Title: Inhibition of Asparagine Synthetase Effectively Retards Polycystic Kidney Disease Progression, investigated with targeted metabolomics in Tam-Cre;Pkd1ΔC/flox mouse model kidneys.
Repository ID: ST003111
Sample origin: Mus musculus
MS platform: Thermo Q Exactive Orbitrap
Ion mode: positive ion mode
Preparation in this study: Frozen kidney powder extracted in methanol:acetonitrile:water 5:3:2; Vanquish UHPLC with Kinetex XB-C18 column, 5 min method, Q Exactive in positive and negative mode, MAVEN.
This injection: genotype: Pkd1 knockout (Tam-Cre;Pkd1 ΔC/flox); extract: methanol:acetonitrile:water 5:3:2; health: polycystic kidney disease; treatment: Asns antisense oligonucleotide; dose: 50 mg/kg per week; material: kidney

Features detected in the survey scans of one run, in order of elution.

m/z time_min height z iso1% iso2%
421.352 2.78 1.5e5 1 27 -
503.334 2.78 9.8e4 - - -
459.308 2.78 7.4e4 - - -
419.250 2.78 6.0e4 - - -
484.411 2.79 1.6e5 - - -
111.522 2.79 8.1e4 - - -
243.135 2.79 5.2e4 - - -
377.326 2.79 6.5e5 1 22 -
422.384 2.79 3.9e5 1 26 -
161.082 2.79 3.2e5 - - -
176.106 2.79 2.4e5 - - -
160.074 2.79 1.7e5 - - -
175.098 2.79 1.6e5 - - -
195.123 2.79 1.5e5 - - -
152.082 2.79 1.3e5 - - -
164.101 2.79 7.9e4 - - -
239.149 2.79 6.6e4 - - -
415.282 2.79 6.5e4 - - -
718.539 2.79 4.9e4 - - -
425.287 2.79 1.1e6 1 25 -
420.332 2.79 7.1e5 1 22 -
378.358 2.79 2.5e5 - - -
101.108 2.79 1.6e5 - - -
420.368 2.79 1.5e5 - - -
448.363 2.79 1.5e5 - - -
376.342 2.79 1.5e5 - - -
446.348 2.79 1.2e5 - - -
180.124 2.79 1.1e5 - - -
464.395 2.79 9.0e4 - - -
170.092 2.79 8.8e4 - - -
171.138 2.79 7.0e4 - - -
67.042 2.79 6.7e4 - - -
441.261 2.79 6.4e4 - - -
355.282 2.80 9.8e5 1 22 -
104.107 2.80 3.2e5 - - -
86.097 2.80 9.6e4 - - -
467.414 2.80 6.6e4 - - -
396.359 2.81 8.2e4 - - -
311.256 2.81 8.0e4 - - -
794.568 2.81 9.2e4 1 59 -
98.080 2.81 5.7e4 - - -
399.358 2.82 9.5e4 1 33 -
379.361 2.82 6.2e4 - - -
350.326 2.82 9.5e5 1 19 -
123.079 2.82 7.0e5 - - -
102.055 2.82 9.6e4 - - -
552.484 2.82 5.2e4 - - -
554.176 2.83 2.6e5 1 48 33
333.300 2.83 2.4e5 1 22 -
371.101 2.83 1.0e5 - - -
559.131 2.83 9.0e4 1 39 -
450.379 2.84 2.9e5 1 23 -
401.283 2.84 2.5e5 1 25 -
81.046 2.85 5.6e4 - - -
125.084 2.85 6.0e4 - - -
521.385 2.85 5.4e4 2 61 -
98.071 2.86 2.8e5 - - -
107.061 2.86 2.3e5 - - -
96.068 2.86 2.2e5 - - -
142.134 2.86 7.3e4 - - -
111.522 2.86 7.0e4 - - -
87.092 2.86 1.1e6 - - -
97.076 2.86 9.6e5 - - -
126.103 2.86 7.7e5 - - -
111.092 2.86 7.4e5 - - -
286.229 2.86 3.3e5 1 21 -
151.098 2.86 3.1e5 - - -
70.065 2.86 2.9e5 - - -
88.076 2.86 2.2e5 - - -
255.211 2.86 5.4e4 - - -
81.046 2.87 4.8e4 - - -
774.543 2.87 3.5e5 - - -
269.226 2.87 3.4e5 1 17 -
738.507 2.87 2.2e5 - - -
753.563 2.87 1.5e5 1 31 -
730.539 2.87 8.3e4 1 48 -
835.605 2.87 7.2e4 - - -
499.371 2.87 6.2e4 - - -
745.558 2.87 5.0e4 - - -
84.398 2.87 5.0e4 - - -
791.578 2.87 4.9e4 - - -
477.358 2.88 5.5e4 - - -
136.087 2.88 3.0e5 - - -
129.066 2.88 2.3e5 - - -
479.836 2.88 6.2e4 - - -
98.512 2.89 1.0e6 - - -
176.120 2.89 5.0e4 - - -
716.212 2.89 4.8e4 - - -
368.262 2.90 1.3e5 - - -
70.065 2.91 2.8e5 - - -
739.511 2.91 8.4e4 - - -
111.522 2.91 6.3e4 - - -
130.134 2.91 5.7e4 - - -
628.500 2.92 1.3e5 1 43 -
462.298 2.92 9.0e4 1 25 -
232.182 2.92 6.3e4 - - -
715.214 2.92 6.8e4 - - -
111.522 2.92 6.0e4 - - -
584.473 2.93 2.4e5 1 35 -
87.092 2.93 1.4e6 - - -
192.124 2.93 1.2e5 - - -
129.122 2.93 8.7e4 - - -
589.429 2.93 7.1e4 - - -
127.106 2.93 6.2e4 - - -
454.293 2.93 6.1e4 - - -
312.362 2.93 5.2e4 - - -
256.263 2.94 2.1e5 1 19 -
175.098 2.94 1.9e5 - - -
188.093 2.94 1.2e5 - - -
177.077 2.94 7.3e4 - - -
229.120 2.94 7.1e4 - - -
193.108 2.94 5.6e4 - - -
206.104 2.94 5.5e4 - - -
174.077 2.94 5.1e4 - - -
163.098 2.94 7.8e5 - - -
540.447 2.94 5.4e5 1 28 6
107.061 2.94 2.3e5 - - -
148.087 2.94 1.7e5 - - -
162.090 2.94 8.2e4 - - -
122.071 2.95 5.5e5 - - -
129.066 2.95 2.5e5 - - -
135.079 2.95 1.5e5 - - -
545.403 2.95 1.4e5 1 35 -
142.098 2.95 1.1e5 - - -
110.071 2.95 1.3e6 - - -
95.061 2.95 5.4e5 - - -
98.071 2.95 3.4e5 - - -
96.068 2.95 2.9e5 - - -
96.056 2.95 2.1e5 - - -
100.040 2.95 1.9e5 - - -
121.064 2.95 1.7e5 - - -
84.056 2.95 7.5e4 - - -
496.421 2.96 8.8e5 1 26 4
501.376 2.96 3.5e5 1 33 -
457.350 2.96 9.0e5 1 25 4
716.552 2.96 1.1e5 1 43 -
714.214 2.96 1.1e5 - - -
524.452 2.96 5.7e4 - - -
452.395 2.97 9.1e5 1 25 4
282.279 2.97 1.4e5 1 18 -
480.426 2.97 6.4e4 - - -
436.400 2.97 1.3e5 1 27 -
408.368 2.98 1.1e6 1 20 3
413.324 2.98 7.3e5 1 27 -
111.020 2.98 7.0e5 - - -
391.342 2.98 2.3e5 1 27 -
672.526 2.98 1.3e5 1 42 -
111.522 2.98 5.9e4 - - -
72.044 2.98 1.2e5 - - -
123.055 2.98 8.4e4 - - -
390.358 2.99 1.2e5 - - -
392.373 2.99 1.0e5 - - -
347.316 2.99 9.3e4 - - -
139.123 2.99 6.3e4 - - -
633.455 2.99 5.7e4 - - -
369.297 2.99 4.7e5 1 25 -
364.342 2.99 4.4e5 1 22 -
628.500 2.99 2.1e5 1 34 -
330.246 3.00 5.7e5 1 25 5
87.092 3.00 1.3e6 - - -
325.271 3.00 5.3e4 - - -
97.076 3.01 1.1e6 - - -
95.061 3.01 5.3e5 - - -
149.082 3.01 3.0e5 - - -
151.098 3.01 2.9e5 - - -
70.065 3.01 2.8e5 - - -
584.473 3.01 2.6e5 1 33 -
155.129 3.01 2.3e5 - - -
202.109 3.01 2.3e5 - - -
160.074 3.01 1.7e5 - - -
200.093 3.01 1.5e5 - - -
125.107 3.01 1.3e5 - - -
101.108 3.01 1.3e5 - - -
165.077 3.01 1.0e5 - - -
589.429 3.01 8.3e4 1 29 -
147.067 3.01 7.5e4 - - -
216.124 3.01 6.5e4 - - -
100.063 3.01 2.5e5 - - -
131.082 3.01 2.1e5 - - -
194.140 3.01 1.0e5 - - -
169.108 3.01 5.8e4 - - -
112.528 3.01 4.9e4 - - -
144.982 3.02 6.0e5 - - -
545.403 3.02 1.3e5 - - -
540.447 3.02 3.9e5 1 32 -
136.087 3.03 3.5e5 - - -
138.066 3.03 1.6e5 - - -
108.056 3.03 8.3e4 - - -
627.436 3.03 5.5e4 - - -
501.376 3.04 2.5e5 - - -
612.427 3.04 5.3e4 3 140 -
354.337 3.05 7.3e4 - - -
111.522 3.05 6.0e4 - - -
614.078 3.05 5.4e4 3 77 -
226.180 3.05 1.3e5 - - -
356.262 3.06 4.0e5 1 21 -
597.751 3.06 6.5e4 3 80 -
599.403 3.06 4.8e4 - - -
584.728 3.07 6.4e4 3 99 -
583.076 3.07 9.4e4 3 95 -
636.108 3.07 5.1e4 - - -
568.735 3.08 1.3e5 - - -
568.400 3.08 7.4e4 - - -
111.522 3.08 6.1e4 - - -
369.297 3.08 3.0e5 - - -
197.103 3.09 1.1e5 - - -
553.725 3.09 6.0e4 3 123 -
123.079 3.09 1.1e6 1 6 -
754.536 3.09 7.1e4 - - -
606.758 3.09 5.5e4 - - -
608.075 3.10 4.8e4 3 86 -
814.573 3.10 7.6e5 1 55 -
781.556 3.10 3.6e5 - - -
110.522 3.10 1.7e5 - - -
347.316 3.10 1.2e5 - - -
788.558 3.10 7.2e4 1 42 -
768.586 3.10 5.6e4 - - -
726.560 3.10 5.2e4 - - -
429.319 3.10 4.8e4 - - -
802.537 3.10 4.8e4 - - -
840.588 3.11 1.3e5 1 51 -
226.180 3.11 7.9e4 - - -
606.423 3.11 6.6e4 - - -
539.049 3.11 6.6e4 3 147 -
590.322 3.11 6.1e4 - - -
591.748 3.11 5.0e4 3 108 -
228.196 3.11 1.5e5 - - -
244.191 3.11 9.1e4 - - -
540.702 3.11 5.4e4 3 92 -
568.340 3.11 2.3e5 - - -
100.059 3.11 1.1e5 - - -
429.373 3.11 8.2e4 1 35 -
593.399 3.11 5.2e4 3 128 -
526.361 3.12 8.9e4 - - -
526.026 3.12 5.2e4 - - -
777.544 3.12 7.0e4 2 62 -
577.072 3.12 6.5e4 3 94 -
562.731 3.13 6.1e4 - - -
564.049 3.13 5.9e4 3 86 -
522.437 3.14 1.7e5 1 27 -
755.531 3.14 8.1e4 2 84 -
562.397 3.14 5.9e4 - - -
99.055 3.15 1.2e6 - - -
569.343 3.15 8.1e4 - - -
547.722 3.15 7.3e4 3 65 -
549.373 3.15 5.6e4 - - -
111.522 3.15 5.4e4 - - -
735.996 3.15 6.5e4 2 75 -
733.519 3.16 9.6e4 2 100 -
791.054 3.16 6.1e4 - - -
535.032 3.16 5.0e4 - - -
549.708 3.16 4.9e4 - - -
711.505 3.16 1.2e5 2 76 -
713.983 3.16 7.5e4 2 76 -
816.590 3.16 6.9e4 - - -
769.040 3.18 6.7e4 - - -
689.492 3.18 1.4e5 2 76 -
466.410 3.18 5.7e4 - - -
691.970 3.19 6.4e4 2 83 -
111.522 3.19 5.6e4 - - -
471.366 3.20 7.6e4 1 27 -
690.495 3.20 5.8e4 - - -
110.522 3.20 1.4e5 - - -
667.479 3.20 1.4e5 2 65 -
669.957 3.20 7.2e4 2 104 -
746.528 3.20 6.3e4 2 87 -
202.078 3.21 8.2e5 - - -
647.944 3.22 6.8e4 2 91 -
725.015 3.22 5.8e4 - - -
645.466 3.22 1.4e5 2 60 -
126.103 3.23 6.3e5 - - -
702.500 3.23 7.6e4 2 113 -
613.182 3.23 6.3e4 - - -
105.045 3.23 5.4e4 - - -
623.453 3.24 1.2e5 2 72 -
625.930 3.24 7.1e4 2 101 -
680.988 3.24 5.1e4 2 66 -
601.440 3.25 1.1e5 2 68 -
603.917 3.25 7.5e4 2 59 -
628.195 3.26 1.3e5 1 57 35
110.522 3.26 9.3e4 - - -
658.474 3.26 7.2e4 2 69 -
633.150 3.26 5.5e4 1 35 -
86.073 3.26 5.0e4 - - -
163.098 3.27 8.3e5 - - -
161.082 3.27 3.9e5 - - -
175.098 3.27 2.2e5 - - -
200.093 3.27 1.3e5 - - -
204.124 3.27 7.5e4 - - -
216.124 3.27 5.6e4 - - -
206.104 3.27 4.9e4 - - -
176.106 3.27 3.4e5 1 8 -
174.090 3.27 1.5e5 - - -
159.067 3.27 7.3e4 - - -
225.098 3.27 7.1e4 - - -
611.185 3.28 2.3e5 - - -
579.426 3.28 1.4e5 2 65 -
581.904 3.28 8.7e4 2 60 -
510.436 3.28 6.1e4 - - -
636.461 3.28 5.7e4 2 71 -
110.071 3.28 1.3e6 - - -
87.092 3.28 1.2e6 - - -
123.079 3.28 1.1e6 - - -
95.061 3.28 7.3e5 1 7 -
96.068 3.28 4.0e5 - - -
131.082 3.28 2.6e5 - - -
100.063 3.28 2.5e5 - - -
125.071 3.28 2.4e5 - - -
115.050 3.28 2.3e5 - - -
84.064 3.28 2.3e5 - - -
100.040 3.28 2.2e5 - - -
108.068 3.28 1.9e5 - - -
149.095 3.28 1.1e5 - - -
117.066 3.28 1.0e5 - - -
68.049 3.28 9.3e4 - - -
112.063 3.28 8.8e4 - - -
141.066 3.28 7.1e4 - - -
156.077 3.28 7.0e4 - - -
139.074 3.28 6.0e4 - - -
94.053 3.28 5.3e4 - - -
112.051 3.28 4.9e4 - - -
72.081 3.29 1.6e5 - - -
559.891 3.29 8.8e4 - - -
110.522 3.29 9.4e4 - - -
557.413 3.29 1.0e5 2 85 -
560.393 3.30 4.9e4 - - -
152.118 3.30 1.5e5 - - -
610.184 3.31 4.7e5 - - -
427.339 3.31 2.5e5 1 20 -
612.181 3.31 1.5e5 - - -
422.384 3.31 1.3e5 - - -
537.878 3.31 9.9e4 - - -
214.109 3.31 7.0e4 - - -
405.357 3.31 6.1e4 - - -
535.400 3.31 1.4e5 2 48 -
104.107 3.31 7.9e4 - - -
614.447 3.31 5.1e4 2 81 -
538.379 3.32 4.8e4 - - -
513.387 3.33 1.1e5 2 49 -
515.865 3.33 1.0e5 2 39 -
370.277 3.33 9.3e4 - - -
110.020 3.33 1.0e6 - - -
128.118 3.34 1.1e6 - - -
97.076 3.34 1.0e6 - - -
126.103 3.34 9.6e5 - - -
111.092 3.34 8.6e5 - - -
122.071 3.34 6.1e5 1 8 -
109.076 3.34 1.9e5 - - -
135.079 3.34 1.6e5 - - -
121.064 3.34 1.5e5 - - -
134.071 3.34 7.4e4 - - -
147.067 3.34 7.1e4 - - -
87.092 3.35 1.3e6 - - -
123.079 3.35 1.1e6 - - -
95.061 3.35 6.1e5 1 4 -
101.035 3.35 5.9e5 - - -
98.071 3.35 3.4e5 - - -
96.068 3.35 3.3e5 - - -
138.103 3.35 3.1e5 - - -
100.063 3.35 2.6e5 - - -
114.074 3.35 2.2e5 - - -
96.056 3.35 2.0e5 - - -
100.040 3.35 1.9e5 - - -
108.068 3.35 1.7e5 - - -
138.066 3.35 1.7e5 - - -
71.060 3.35 5.9e4 - - -
491.374 3.35 1.0e5 2 47 -
493.852 3.35 9.4e4 2 41 -
163.098 3.37 8.6e5 - - -
165.077 3.37 9.9e4 - - -
179.093 3.37 5.5e5 - - -
792.556 3.38 1.9e5 - - -
471.839 3.38 5.9e4 - - -
529.408 3.38 5.2e4 - - -
724.528 3.38 5.9e5 1 42 11
167.129 3.38 2.7e5 - - -
454.293 3.38 2.1e5 1 19 -
178.109 3.38 1.6e5 - - -
181.145 3.38 1.2e5 - - -
110.522 3.38 9.6e4 - - -
793.529 3.38 6.2e4 - - -
524.452 3.38 5.5e4 - - -
79.029 3.38 1.2e5 - - -
816.589 3.38 6.8e4 - - -
110.020 3.39 1.2e6 - - -
166.134 3.39 6.9e4 - - -
156.150 3.39 4.8e4 - - -
112.095 3.40 6.5e4 - - -
70.065 3.40 3.6e5 - - -
101.108 3.40 1.9e5 - - -
114.103 3.40 1.5e5 - - -
142.134 3.40 9.7e4 - - -
193.145 3.40 6.9e4 - - -
127.123 3.40 6.3e4 - - -
150.103 3.41 1.4e5 - - -
188.093 3.41 1.4e5 - - -
176.093 3.41 9.8e4 - - -
243.135 3.41 6.7e4 - - -
191.129 3.41 6.6e4 - - -
214.109 3.41 5.6e4 - - -
